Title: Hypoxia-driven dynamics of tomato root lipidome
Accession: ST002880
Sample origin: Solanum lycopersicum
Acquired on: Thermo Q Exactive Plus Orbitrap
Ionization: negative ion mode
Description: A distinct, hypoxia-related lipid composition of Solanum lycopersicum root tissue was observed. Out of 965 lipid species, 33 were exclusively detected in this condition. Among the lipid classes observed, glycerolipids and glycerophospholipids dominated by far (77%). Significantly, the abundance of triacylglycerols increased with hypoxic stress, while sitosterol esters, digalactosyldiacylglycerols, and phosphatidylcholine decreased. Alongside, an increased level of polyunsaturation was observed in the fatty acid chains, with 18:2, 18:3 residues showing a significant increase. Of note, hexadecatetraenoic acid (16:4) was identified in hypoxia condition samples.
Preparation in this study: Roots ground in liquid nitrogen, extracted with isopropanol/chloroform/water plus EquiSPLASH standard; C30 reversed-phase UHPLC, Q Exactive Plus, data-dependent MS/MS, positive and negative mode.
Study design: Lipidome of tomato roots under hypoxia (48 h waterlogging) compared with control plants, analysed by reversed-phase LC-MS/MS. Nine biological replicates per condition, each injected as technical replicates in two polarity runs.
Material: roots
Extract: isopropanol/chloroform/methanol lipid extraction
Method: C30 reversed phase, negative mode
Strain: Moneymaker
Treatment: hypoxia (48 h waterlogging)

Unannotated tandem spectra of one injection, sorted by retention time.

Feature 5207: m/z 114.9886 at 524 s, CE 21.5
mz	Int.
68.994	9.8
97.930	12.2
99.924	100.0

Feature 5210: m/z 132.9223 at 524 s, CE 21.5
mz	Int.
100.932	9.4
115.919	100.0
116.920	5.0
132.922	20.9

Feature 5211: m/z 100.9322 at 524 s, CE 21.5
mz	Int.
83.929	0.5
100.932	100.0

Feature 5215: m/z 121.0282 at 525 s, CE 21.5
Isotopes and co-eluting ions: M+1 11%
mz	Int.
52.832	1.4
53.520	1.3
70.598	11.0
71.536	1.7
94.028	2.6
106.257	1.8
121.028	100.0

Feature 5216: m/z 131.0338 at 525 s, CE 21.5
mz	Int.
51.926	3.5
71.989	3.7
85.064	9.1
87.044	20.7
98.938	7.6
99.924	38.2
113.925	100.0
131.034	12.1

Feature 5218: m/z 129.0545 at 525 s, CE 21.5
mz	Int.
85.028	37.5
94.867	17.6
99.924	100.0
101.023	17.6
129.054	43.3

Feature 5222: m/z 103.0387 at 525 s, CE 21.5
mz	Int.
54.996	9.6
57.033	100.0
99.924	35.7
100.925	92.7
103.039	51.0

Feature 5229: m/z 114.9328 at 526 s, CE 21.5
mz	Int.
66.996	1.0
68.994	9.8
71.049	1.0
84.049	1.0
97.930	11.5
99.924	72.2
114.933	100.0

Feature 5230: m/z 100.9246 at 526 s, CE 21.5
mz	Int.
99.924	29.9
100.925	27.8
100.932	100.0
100.967	0.6

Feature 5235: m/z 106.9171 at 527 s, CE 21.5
mz	Int.
50.985	17.5
65.997	30.4
71.062	100.0
89.924	53.7
90.922	23.7
106.917	88.6

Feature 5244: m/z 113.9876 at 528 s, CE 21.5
mz	Int.
59.049	4.7
68.994	100.0
69.998	93.1
71.012	2.9
97.930	40.5
113.988	15.4

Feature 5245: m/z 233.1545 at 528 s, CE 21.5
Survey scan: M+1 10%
mz	Int.
83.049	1.3
93.880	0.9
163.171	0.8
188.941	0.9
233.154	100.0

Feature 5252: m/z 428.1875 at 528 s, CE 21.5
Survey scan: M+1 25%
mz	Int.
99.924	64.5
100.932	16.1
115.919	42.6
115.999	3.0
144.922	49.9
260.190	3.2
327.858	3.4
383.190	100.0

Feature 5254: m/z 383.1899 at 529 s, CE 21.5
mz	Int.
96.107	0.7
116.927	6.3
152.078	0.7
339.199	1.5
361.969	0.8
383.189	100.0

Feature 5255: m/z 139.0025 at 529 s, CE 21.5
mz	Int.
74.081	33.4
84.023	39.2
111.007	100.0
112.089	37.2
139.003	79.0

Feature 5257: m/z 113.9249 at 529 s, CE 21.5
mz	Int.
59.049	1.0
62.889	0.7
68.994	29.7
69.998	25.0
97.930	11.4
113.925	100.0

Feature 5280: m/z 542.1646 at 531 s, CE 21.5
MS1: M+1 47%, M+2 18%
mz	Int.
70.960	26.2
79.950	5.7
99.924	98.7
116.928	7.4
156.958	10.6
158.975	11.3
199.850	67.1
200.858	100.0
258.901	13.9
269.248	7.2
383.190	49.8
384.197	7.4
400.302	6.8
467.119	13.2
483.115	19.5
522.465	6.8

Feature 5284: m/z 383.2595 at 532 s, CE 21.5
mz	Int.
71.026	9.8
99.925	10.7
115.919	8.9
116.927	69.0
339.199	15.6
371.190	5.8
383.259	100.0

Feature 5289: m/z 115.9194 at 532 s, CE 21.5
mz	Int.
70.540	1.7
99.924	9.8
115.919	100.0

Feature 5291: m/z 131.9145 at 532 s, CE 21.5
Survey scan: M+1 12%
mz	Int.
70.371	2.1
70.375	1.7
99.924	7.2
100.932	5.2
115.919	100.0

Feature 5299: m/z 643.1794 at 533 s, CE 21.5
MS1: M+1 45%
mz	Int.
87.068	5.9
91.971	4.2
100.932	19.1
115.920	52.1
123.054	4.2
131.083	4.7
158.975	100.0
228.751	4.3
427.223	4.7
436.514	4.7

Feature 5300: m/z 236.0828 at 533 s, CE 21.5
mz	Int.
69.047	13.1
69.051	100.0
91.930	10.3
103.919	12.2
147.961	5.1
174.009	10.3
176.024	40.0
178.040	49.6
190.928	4.1
220.029	5.3
236.083	11.9

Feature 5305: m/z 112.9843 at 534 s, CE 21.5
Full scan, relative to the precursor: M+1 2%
mz	Int.
59.049	1.0
68.994	100.0
112.984	10.5

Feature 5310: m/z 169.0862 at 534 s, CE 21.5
mz	Int.
52.918	4.1
70.903	25.5
71.049	5.8
97.065	5.1
125.059	12.3
125.096	100.0
169.086	46.4

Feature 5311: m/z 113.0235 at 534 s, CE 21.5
mz	Int.
59.049	1.2
68.994	100.0

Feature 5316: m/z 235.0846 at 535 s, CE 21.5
mz	Int.
90.932	59.6
103.919	20.1
125.925	22.9
128.985	24.5
145.016	100.0
146.959	73.4
173.013	22.8
178.040	25.3
213.829	20.8

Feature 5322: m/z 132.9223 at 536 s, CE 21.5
mz	Int.
100.932	9.0
115.919	100.0
116.920	4.9
132.922	23.0

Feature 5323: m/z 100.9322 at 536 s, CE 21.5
mz	Int.
70.463	2.8
100.932	100.0

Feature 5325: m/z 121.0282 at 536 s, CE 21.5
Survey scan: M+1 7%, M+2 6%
mz	Int.
70.989	5.6
70.994	3.9
94.028	3.3
121.028	100.0

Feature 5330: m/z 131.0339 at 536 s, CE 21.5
mz	Int.
85.064	7.8
87.044	16.9
98.938	4.1
99.924	25.4
113.925	100.0
131.034	9.1

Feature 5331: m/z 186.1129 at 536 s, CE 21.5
mz	Int.
71.023	13.3
115.919	3.4
125.096	64.0
127.888	3.8
139.888	3.7
142.897	17.6
158.892	23.3
186.113	100.0

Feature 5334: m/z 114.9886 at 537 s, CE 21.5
mz	Int.
68.994	11.1
97.930	13.8
99.924	100.0
114.988	1.9

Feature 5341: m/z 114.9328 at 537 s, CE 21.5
mz	Int.
53.998	0.8
59.044	1.1
68.994	10.5
76.048	0.9
97.026	0.7
97.930	10.3
99.924	70.6
114.933	100.0

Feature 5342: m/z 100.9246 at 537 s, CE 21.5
mz	Int.
83.929	2.2
100.925	100.0

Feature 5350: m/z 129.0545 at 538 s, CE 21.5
mz	Int.
59.010	22.5
84.937	25.5
85.001	21.1
85.028	56.9
99.924	100.0
101.023	33.1
121.898	23.8
129.055	43.2

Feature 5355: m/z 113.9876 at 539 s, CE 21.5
mz	Int.
57.033	2.9
59.048	3.4
68.994	100.0
69.998	78.4
97.930	42.0
107.942	2.2
113.988	15.1

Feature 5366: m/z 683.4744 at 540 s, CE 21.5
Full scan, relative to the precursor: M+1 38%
mz	Int.
75.944	5.4
125.096	3.0
187.097	5.8
215.128	1.9
255.232	4.1
261.135	2.3
352.657	2.2
400.345	1.9
431.227	2.1
445.244	4.2
513.383	10.1
542.662	2.0
683.475	100.0

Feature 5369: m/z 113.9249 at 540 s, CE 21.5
mz	Int.
68.994	29.6
69.998	24.2
97.930	10.1
105.078	0.7
113.925	100.0

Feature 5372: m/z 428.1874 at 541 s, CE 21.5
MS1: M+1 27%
mz	Int.
99.924	53.4
100.932	12.8
115.919	36.7
116.928	4.5
118.911	2.7
144.922	38.6
195.004	3.1
282.729	3.0
383.190	100.0

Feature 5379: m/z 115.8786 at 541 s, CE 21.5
mz	Int.
97.930	5.3
99.924	100.0

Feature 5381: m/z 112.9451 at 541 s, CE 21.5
mz	Int.
59.049	1.0
68.994	100.0

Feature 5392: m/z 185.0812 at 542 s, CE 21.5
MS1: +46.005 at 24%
mz	Int.
123.080	10.1
125.096	18.5
140.899	62.3
141.091	81.9
156.894	100.0
185.081	45.9

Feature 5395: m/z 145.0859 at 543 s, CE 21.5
mz	Int.
83.049	2.6
99.924	4.6
100.932	37.4
101.059	2.7
101.932	4.7
115.919	100.0
116.920	10.5
116.927	3.8
145.086	1.2

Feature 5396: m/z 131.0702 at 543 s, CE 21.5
mz	Int.
85.064	11.9
87.044	27.4
98.938	9.1
99.924	35.5
113.925	100.0
125.888	5.4
131.070	17.0

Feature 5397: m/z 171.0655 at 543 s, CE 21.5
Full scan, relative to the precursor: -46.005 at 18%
mz	Int.
127.075	100.0
156.864	11.1
171.065	45.3

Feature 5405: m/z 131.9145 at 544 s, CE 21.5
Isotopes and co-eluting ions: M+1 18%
mz	Int.
99.925	7.4
100.932	7.0
115.919	100.0

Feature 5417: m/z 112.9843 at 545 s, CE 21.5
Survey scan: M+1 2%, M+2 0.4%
mz	Int.
68.994	100.0
112.984	9.0

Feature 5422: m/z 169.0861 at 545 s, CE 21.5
mz	Int.
71.049	6.4
97.064	9.2
125.059	6.7
125.096	100.0
169.086	41.5

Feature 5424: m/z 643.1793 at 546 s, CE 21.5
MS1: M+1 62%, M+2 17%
mz	Int.
100.932	21.6
109.084	3.8
115.919	46.6
158.975	100.0
404.765	4.3
508.709	4.2
565.869	3.9

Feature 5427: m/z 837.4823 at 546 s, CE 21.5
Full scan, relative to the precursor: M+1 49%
mz	Int.
88.895	2.2
89.997	2.1
93.051	2.0
93.056	4.8
167.971	2.6
424.000	2.6
777.496	3.1
837.482	100.0

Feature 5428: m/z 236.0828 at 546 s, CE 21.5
mz	Int.
69.950	10.7
91.930	25.2
103.919	18.0
107.925	13.9
145.842	10.2
161.195	10.6
168.188	9.6
174.009	14.5
176.024	79.2
178.040	100.0
219.789	10.5
236.083	29.2

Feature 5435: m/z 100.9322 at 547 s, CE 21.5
mz	Int.
83.929	0.6
100.932	100.0

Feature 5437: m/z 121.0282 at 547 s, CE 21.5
mz	Int.
60.075	1.5
70.012	1.2
79.993	1.4
94.028	1.7
121.028	100.0

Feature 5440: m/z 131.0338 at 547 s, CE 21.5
mz	Int.
54.020	4.3
59.013	5.3
85.065	8.1
87.044	19.7
92.049	3.8
98.938	5.8
99.924	32.2
113.925	100.0
131.034	16.7

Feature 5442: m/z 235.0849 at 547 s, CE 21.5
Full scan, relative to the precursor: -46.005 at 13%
mz	Int.
90.932	46.9
106.927	20.0
128.984	39.1
145.016	100.0
146.958	53.9
152.916	18.7
155.912	19.5
169.791	17.7

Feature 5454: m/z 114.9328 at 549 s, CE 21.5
mz	Int.
68.994	14.3
71.049	2.1
97.930	9.4
99.924	69.8
114.933	100.0

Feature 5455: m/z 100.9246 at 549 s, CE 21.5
mz	Int.
99.924	33.9
100.899	0.5
100.925	32.2
100.932	100.0
100.967	0.5

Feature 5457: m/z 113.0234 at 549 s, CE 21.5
mz	Int.
68.994	100.0

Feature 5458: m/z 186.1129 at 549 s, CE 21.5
mz	Int.
110.938	3.3
112.929	3.3
125.096	66.0
142.897	9.4
158.892	14.6
186.113	100.0

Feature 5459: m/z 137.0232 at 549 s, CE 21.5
mz	Int.
93.033	100.0
137.024	97.8

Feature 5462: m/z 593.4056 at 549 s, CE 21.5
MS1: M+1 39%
mz	Int.
91.922	89.6
117.993	95.0
200.846	100.0
529.571	93.8
545.766	90.6

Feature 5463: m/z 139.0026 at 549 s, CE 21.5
mz	Int.
65.707	27.0
71.168	100.0
71.172	56.6
71.176	47.3
111.007	64.2
119.936	34.1
139.003	74.9

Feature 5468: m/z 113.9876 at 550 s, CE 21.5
mz	Int.
59.049	3.7
68.994	100.0
69.998	96.9
97.930	38.0
113.988	18.4
